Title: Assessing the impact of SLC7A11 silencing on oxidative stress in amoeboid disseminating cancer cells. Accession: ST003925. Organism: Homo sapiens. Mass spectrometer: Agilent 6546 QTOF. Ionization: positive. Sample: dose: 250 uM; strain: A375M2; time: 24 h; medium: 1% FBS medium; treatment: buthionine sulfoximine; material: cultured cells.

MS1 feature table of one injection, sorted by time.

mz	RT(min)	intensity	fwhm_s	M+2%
269.057	7.69	3.5e4	6	12
109.004	7.69	2.9e4	10	-
153.101	7.69	2.6e4	10	-
731.121	7.69	2.4e4	5	-
102.054	7.69	1.8e4	10	-
539.182	7.69	1.5e4	4	-
194.102	7.69	8.9e3	7	-
385.218	7.69	8.8e3	8	-
144.101	7.69	8.4e3	5	-
442.238	7.69	8.4e3	6	-
352.269	7.69	7.5e3	4	-
753.100	7.69	7.3e3	5	-
221.090	7.69	6.6e3	6	-
175.086	7.69	6.4e3	5	-
203.080	7.69	6.2e3	4	-
113.005	7.71	3.4e4	5	-
186.075	7.71	3.2e4	5	-
511.132	7.71	1.1e4	4	-
125.070	7.71	1.0e4	12	-
154.049	7.71	7.3e3	10	-
717.132	7.71	7.2e3	4	-
232.076	7.71	6.1e3	4	-
567.182	7.73	3.6e4	5	-
210.104	7.73	1.8e4	6	-
108.043	7.73	1.4e4	9	-
174.075	7.73	1.4e4	6	-
249.053	7.73	1.4e4	6	-
493.032	7.73	1.2e4	8	-
115.086	7.73	7.5e3	14	-
138.054	7.73	6.6e3	10	-
198.962	7.73	6.5e3	25	-
569.176	7.73	6.0e3	4	-
759.116	7.74	4.2e4	5	-
142.085	7.74	3.8e4	6	-
473.028	7.74	3.1e4	6	-
662.979	7.74	2.7e4	7	-
471.040	7.74	2.5e4	7	-
781.095	7.74	1.5e4	5	27
136.038	7.74	1.5e4	7	-
535.196	7.74	1.4e4	6	-
551.163	7.74	1.4e4	5	-
589.168	7.74	1.2e4	5	-
455.025	7.74	1.1e4	6	-
279.066	7.74	9.9e3	6	-
745.129	7.74	9.7e3	4	-
797.063	7.74	9.6e3	6	-
727.125	7.74	8.9e3	4	-
111.063	7.74	8.9e3	17	-
957.056	7.74	8.2e3	11	-
122.059	7.74	7.8e3	6	-
1069.161	7.74	7.6e3	5	-
787.113	7.74	7.4e3	5	-
765.131	7.74	7.2e3	5	-
973.025	7.74	6.9e3	6	-
557.178	7.74	6.4e3	4	-
113.023	7.74	6.4e3	9	-
285.080	7.76	2.8e4	6	-
279.099	7.76	1.3e4	5	-
311.119	7.76	6.8e3	5	-
301.081	7.76	6.8e3	5	-
510.337	7.76	6.6e3	4	-
525.190	7.76	5.9e3	4	-
169.132	7.78	3.5e4	8	-
415.217	7.78	1.0e4	6	-
401.201	7.78	9.0e3	10	-
267.105	7.78	8.5e3	7	-
262.115	7.78	7.6e3	5	-
121.991	7.78	5.9e3	14	-
379.232	7.79	1.6e4	5	-
418.240	7.79	1.3e4	4	-
214.927	7.79	1.2e4	24	-
265.128	7.79	1.0e4	7	-
279.090	7.79	9.9e3	4	-
112.111	7.79	9.5e3	5	-
106.064	7.79	7.3e3	7	-
324.115	7.79	6.5e3	5	-
127.086	7.79	6.5e3	16	-
271.211	7.81	1.9e4	5	-
158.044	7.81	1.6e4	7	-
239.112	7.81	1.2e4	7	-
113.070	7.81	1.1e4	7	-
298.869	7.81	1.0e4	6	-
233.098	7.81	8.0e3	6	-
284.122	7.81	7.8e3	5	-
339.201	7.81	7.6e3	6	-
544.037	7.81	7.0e3	4	-
129.138	7.81	6.9e3	7	-
199.143	7.83	2.4e4	6	-
148.060	7.83	1.9e4	6	-
485.356	7.83	7.1e3	4	-
352.110	7.84	4.0e4	5	-
291.099	7.84	3.0e4	9	-
269.055	7.84	2.9e4	4	-
231.133	7.84	1.7e4	7	-
460.983	7.84	9.5e3	5	-
240.083	7.84	9.2e3	4	-
186.057	7.84	8.6e3	5	-
285.020	7.84	6.6e3	6	-
232.080	7.86	3.5e4	4	-
182.044	7.86	2.9e4	5	-
259.127	7.86	2.0e4	5	-
243.132	7.86	1.4e4	9	-
269.148	7.86	1.3e4	4	-
524.963	7.86	1.3e4	8	-
228.065	7.86	1.1e4	4	-
112.075	7.86	1.0e4	5	-
287.122	7.86	1.0e4	4	-
343.091	7.86	1.0e4	6	-
249.053	7.86	9.9e3	6	-
231.096	7.86	8.7e3	5	-
360.125	7.88	4.3e4	6	-
473.028	7.88	3.0e4	6	-
759.116	7.88	2.9e4	5	-
662.979	7.88	2.9e4	6	-
471.039	7.88	2.5e4	6	-
414.269	7.88	2.4e4	6	-
508.997	7.88	2.2e4	7	-
567.179	7.88	2.0e4	4	-
589.169	7.88	1.5e4	4	-
130.056	7.88	1.5e4	4	-
493.031	7.88	1.4e4	6	-
136.038	7.88	1.4e4	5	-
139.086	7.88	1.2e4	6	-
225.122	7.88	1.2e4	4	-
274.122	7.88	1.2e4	7	-
293.043	7.88	1.1e4	6	-
648.991	7.88	9.6e3	6	-
495.327	7.88	8.5e3	5	-
455.018	7.88	7.9e3	7	-
745.126	7.88	7.5e3	4	-
495.009	7.88	7.4e3	6	-
174.075	7.88	7.3e3	8	-
787.114	7.88	6.8e3	8	-
515.014	7.88	6.5e3	15	-
219.007	7.88	6.5e3	6	-
188.072	7.88	6.4e3	5	-
686.938	7.88	6.0e3	6	-
277.138	7.89	2.9e4	5	-
204.085	7.89	2.5e4	6	-
252.169	7.89	2.1e4	5	-
266.185	7.89	1.6e4	5	-
392.300	7.89	1.0e4	6	-
684.957	7.89	9.1e3	8	-
700.926	7.89	8.0e3	7	-
265.048	7.89	7.8e3	6	-
203.101	7.89	6.0e3	5	-
333.036	7.89	6.0e3	13	-
255.132	7.91	3.6e4	4	-
195.121	7.91	2.8e4	8	-
304.094	7.91	2.4e4	5	-
324.153	7.91	1.8e4	6	-
578.363	7.91	1.1e4	5	-
451.214	7.91	9.5e3	4	-
211.143	7.91	6.5e3	5	-
287.068	7.91	6.2e3	4	-
237.083	7.91	6.1e3	5	-
429.207	7.91	6.0e3	8	-
351.201	7.93	1.4e4	6	-
435.159	7.93	1.3e4	5	-
136.075	7.93	1.0e4	6	-
402.148	7.93	8.3e3	6	-
138.090	7.93	6.9e3	5	-
227.137	7.95	4.1e4	5	-
229.153	7.95	1.5e4	6	-
270.179	7.95	1.2e4	4	-
611.116	7.95	1.1e4	6	-
144.065	7.95	1.0e4	8	-
440.284	7.95	9.3e3	9	-
154.086	7.95	8.8e3	6	-
562.165	7.95	6.5e3	4	-
103.955	7.96	2.5e4	8	-
458.180	7.96	2.1e4	6	52
105.953	7.96	1.3e4	7	-
441.170	7.96	8.2e3	4	-
168.064	7.96	6.9e3	4	-
117.072	7.96	6.7e3	5	-
208.099	7.98	4.3e4	5	-
273.029	7.98	3.6e4	6	13
319.025	7.98	2.5e4	5	-
102.054	7.98	1.8e4	5	-
432.139	7.98	1.3e4	5	-
191.072	7.98	1.2e4	5	-
624.946	7.98	1.1e4	5	-
230.081	7.98	1.1e4	5	-
334.145	7.98	9.1e3	5	-
172.005	7.98	7.9e3	5	-
346.123	7.98	6.6e3	5	-
448.983	8.00	3.5e4	5	-
153.995	8.00	1.7e4	5	-
220.054	8.00	1.7e4	6	-
303.048	8.00	9.5e3	6	-
470.965	8.00	9.4e3	6	-
113.070	8.00	8.7e3	6	-
434.995	8.00	8.0e3	5	-
433.006	8.00	8.0e3	5	-
183.121	8.00	7.7e3	15	-
176.091	8.00	6.7e3	7	-
137.985	8.00	6.7e3	5	-
136.006	8.00	6.6e3	5	-
390.001	8.00	6.3e3	6	-
